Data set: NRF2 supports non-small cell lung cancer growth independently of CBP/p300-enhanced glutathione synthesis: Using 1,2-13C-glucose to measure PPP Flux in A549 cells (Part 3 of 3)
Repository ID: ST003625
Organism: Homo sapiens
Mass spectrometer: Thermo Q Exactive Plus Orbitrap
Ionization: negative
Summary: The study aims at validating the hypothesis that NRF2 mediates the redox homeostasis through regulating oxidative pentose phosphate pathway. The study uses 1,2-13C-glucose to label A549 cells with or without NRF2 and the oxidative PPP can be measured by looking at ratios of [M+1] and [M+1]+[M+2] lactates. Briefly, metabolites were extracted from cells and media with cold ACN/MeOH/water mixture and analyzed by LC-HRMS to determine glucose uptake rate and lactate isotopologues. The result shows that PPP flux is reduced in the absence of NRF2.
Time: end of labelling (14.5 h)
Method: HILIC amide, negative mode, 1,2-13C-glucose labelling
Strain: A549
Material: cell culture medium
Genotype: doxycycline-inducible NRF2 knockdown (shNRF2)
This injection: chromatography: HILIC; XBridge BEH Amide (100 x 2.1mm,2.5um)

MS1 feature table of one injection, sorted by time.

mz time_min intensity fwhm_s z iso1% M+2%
213.879 2.23 2.4e5 2 - - -
237.952 2.24 1.7e5 3 - - -
125.899 2.24 1.6e5 3 - - -
119.034 2.24 1.5e6 1 - - -
119.016 2.24 1.1e6 4 - - -
117.927 2.24 1.5e6 5 - - -
346.260 2.24 8.5e4 10 - - -
173.045 2.25 1.1e5 7 - - -
248.846 2.25 4.7e5 3 - - -
119.016 2.26 1.1e6 1 - - -
351.221 2.26 9.4e4 14 - - -
200.998 2.26 8.8e4 15 - - -
127.000 2.27 9.3e5 8 - - -
118.926 2.27 3.7e5 14 - - -
61.019 2.27 1.8e5 3 - - -
223.019 2.27 1.2e5 11 - - -
142.974 2.27 1.2e5 22 - - -
253.074 2.27 1.1e5 5 - - -
248.948 2.27 8.7e4 9 - - -
357.239 2.27 7.9e4 7 - - -
249.100 2.27 4.6e5 5 - - -
337.906 2.27 4.5e5 44 - - -
60.019 2.28 2.0e5 2 - - -
392.846 2.28 1.3e5 5 - - -
112.984 2.28 5.5e5 10 - - -
248.952 2.28 1.5e5 17 - - -
251.059 2.28 9.7e4 25 - - -
339.904 2.29 2.1e5 26 - - -
390.847 2.29 9.2e4 6 - - -
116.887 2.29 8.8e4 3 - - -
243.160 2.29 1.4e5 5 - - -
257.239 2.29 8.5e4 10 - - -
119.016 2.31 1.1e6 4 - - -
125.899 2.31 9.9e4 5 - - -
248.998 2.31 9.7e4 4 - - -
135.030 2.32 8.6e4 9 - - -
135.970 2.32 8.9e5 1 - - -
99.924 2.32 1.7e5 4 - - -
117.927 2.32 1.2e6 1 - - -
130.991 2.33 6.7e5 2 - - -
248.846 2.33 4.1e5 4 - - -
135.970 2.34 8.0e5 1 - - -
381.882 2.34 2.7e5 27 - - -
383.881 2.34 2.6e5 25 - - -
116.933 2.35 2.3e5 1 - - -
119.016 2.35 1.1e6 2 - - -
61.019 2.35 1.7e5 5 - - -
117.927 2.36 1.3e6 2 - - -
135.970 2.36 8.3e5 4 - - -
249.100 2.36 4.0e5 5 - - -
99.924 2.36 1.7e5 6 - - -
61.019 2.37 1.3e5 1 - - -
95.980 2.37 8.4e4 2 - - -
130.991 2.38 6.5e5 8 - - -
61.972 2.38 9.1e4 2 - - -
119.016 2.38 1.1e6 1 - - -
112.050 2.38 4.6e5 5 - - -
125.899 2.38 1.2e5 2 - - -
62.003 2.39 1.2e5 5 - - -
116.923 2.39 9.5e4 3 - - -
82.040 2.40 1.1e5 7 - - -
136.025 2.40 7.9e4 3 - - -
116.933 2.40 2.3e5 5 - - -
141.091 2.41 8.0e4 4 - - -
66.017 2.41 1.6e5 7 - - -
354.086 2.41 1.2e5 16 - - -
125.899 2.41 8.7e4 2 - - -
330.032 2.42 4.0e5 61 - - -
248.846 2.42 3.8e5 3 - - -
116.886 2.42 1.0e5 3 - - -
117.927 2.42 1.4e6 5 - - -
216.981 2.42 3.5e5 3 - - -
222.090 2.42 1.1e5 5 - - -
119.016 2.43 1.1e6 2 - - -
286.039 2.43 9.2e4 4 - - -
116.929 2.43 1.3e5 1 - - -
192.883 2.43 1.2e5 43 - - -
136.025 2.43 1.0e5 9 - - -
116.968 2.44 9.3e4 4 - - -
101.023 2.44 4.0e5 2 - - -
249.100 2.44 3.7e5 4 - - -
62.003 2.44 1.3e5 3 - - -
125.899 2.44 1.0e5 3 - - -
328.071 2.45 1.2e5 14 - - -
116.933 2.46 2.0e5 3 - - -
155.107 2.46 9.5e4 18 - - -
213.879 2.47 1.1e5 2 - - -
178.839 2.47 7.9e4 8 - - -
136.891 2.47 1.4e6 2 - - -
135.970 2.47 7.6e5 6 - - -
169.833 2.47 5.3e5 2 - - -
135.894 2.47 5.3e5 2 - - -
248.846 2.47 3.5e5 3 - - -
132.899 2.47 2.5e5 2 - - -
171.831 2.47 2.5e5 2 - - -
117.927 2.48 1.3e6 2 - - -
101.023 2.48 1.1e6 3 - - -
116.933 2.48 2.2e5 5 - - -
125.899 2.49 9.3e4 3 - - -
526.165 2.49 8.0e4 4 - - -
249.100 2.50 3.3e5 6 - - -
101.023 2.50 1.3e6 4 - - -
116.968 2.50 9.5e4 5 - - -
118.926 2.51 3.7e5 9 - - -
173.045 2.51 1.1e5 5 - - -
125.899 2.52 1.1e5 4 - - -
134.894 2.52 1.4e6 4 - - -
135.970 2.54 7.5e5 1 - - -
187.060 2.54 2.6e5 3 - - -
116.969 2.54 1.3e5 6 - - -
116.933 2.54 2.1e5 2 - - -
99.924 2.55 1.7e5 7 - - -
127.000 2.55 8.9e5 5 - - -
98.023 2.55 5.9e5 4 - - -
119.016 2.55 1.2e6 4 - - -
248.846 2.56 3.1e5 3 - - -
116.933 2.58 2.1e5 2 - - -
97.003 2.58 8.3e4 3 - - -
220.032 2.58 1.1e5 3 - - -
116.971 2.58 9.3e4 4 - - -
125.899 2.58 9.5e4 2 - - -
157.036 2.59 9.4e5 3 1 7 -
302.055 2.59 1.6e5 32 - - -
99.924 2.59 1.5e5 3 - - -
135.970 2.59 7.3e5 5 - - -
249.100 2.59 3.0e5 3 - - -
134.894 2.60 1.1e6 3 - - -
242.043 2.60 1.5e5 5 - - -
119.016 2.60 1.2e6 4 - - -
173.081 2.60 1.1e5 5 - - -
357.062 2.61 2.3e5 3 1 23 -
116.933 2.62 2.4e5 3 - - -
116.923 2.62 8.3e4 1 - - -
121.049 2.62 8.1e4 3 - - -
217.020 2.62 7.9e4 4 - - -
249.104 2.62 1.8e5 1 - - -
287.911 2.62 8.4e4 17 - - -
125.899 2.63 1.0e5 3 - - -
181.071 2.63 1.5e5 4 - - -
98.023 2.65 5.6e5 14 - - -
248.846 2.65 3.0e5 5 - - -
117.927 2.65 1.6e6 12 - - -
116.933 2.65 2.1e5 1 - - -
286.912 2.66 4.3e5 55 - - -
300.182 2.66 2.8e5 3 1 20 -
99.924 2.66 2.2e5 15 - - -
116.971 2.66 1.3e5 3 - - -
136.060 2.67 4.6e5 3 - - -
125.899 2.67 1.2e5 4 - - -
133.049 2.67 1.4e5 3 - - -
249.100 2.68 2.9e5 3 - - -
62.003 2.68 1.6e5 3 - - -
187.060 2.68 1.4e5 3 - - -
116.968 2.68 1.1e5 3 - - -
116.024 2.68 1.5e5 81 - - -
215.067 2.70 2.9e5 9 1 20 -
134.046 2.71 4.9e5 10 - - -
325.089 2.71 3.2e5 6 - - -
248.846 2.71 2.7e5 5 - - -
116.933 2.71 2.0e5 2 - - -
151.025 2.72 9.4e5 3 1 6 -
298.070 2.72 1.7e5 5 1 20 54
214.021 2.72 1.2e5 3 - - -
119.016 2.73 1.2e6 2 - - -
103.039 2.73 2.4e5 3 - - -
125.899 2.73 1.2e5 5 - - -
116.971 2.73 9.9e4 2 - - -
189.040 2.75 2.2e5 3 - - -
116.923 2.76 8.3e4 4 - - -
135.970 2.76 5.9e5 5 - - -
249.100 2.76 2.6e5 3 - - -
125.899 2.76 1.0e5 2 - - -
62.003 2.77 1.5e5 3 - - -
116.970 2.77 1.2e5 4 - - -
172.097 2.77 1.8e5 3 - - -
116.933 2.78 2.2e5 3 - - -
248.847 2.79 2.5e5 8 - - -
116.886 2.79 1.1e5 3 - - -
125.899 2.79 1.1e5 2 - - -
327.087 2.80 1.1e5 33 - - -
100.932 2.81 7.0e5 2 - - -
288.909 2.81 2.1e5 39 - - -
249.102 2.81 2.6e5 3 - - -
60.031 2.81 1.2e5 2 - - -
105.018 2.81 1.0e5 3 - - -
112.984 2.81 5.4e5 45 - - -
188.971 2.81 3.4e5 3 - - -
225.113 2.81 3.1e5 4 - - -
144.922 2.81 2.6e5 3 - - -
103.039 2.81 2.4e5 3 - - -
116.933 2.81 2.2e5 2 - - -
165.021 2.81 1.8e5 7 - - -
101.932 2.81 1.3e5 3 - - -
127.000 2.82 1.2e6 17 - - -
89.023 2.82 7.9e5 1 - - -
140.985 2.82 7.0e5 5 - - -
86.023 2.82 9.4e4 12 - - -
248.952 2.82 7.9e4 3 - - -
60.001 2.82 1.3e5 3 - - -
116.923 2.82 9.1e4 4 - - -
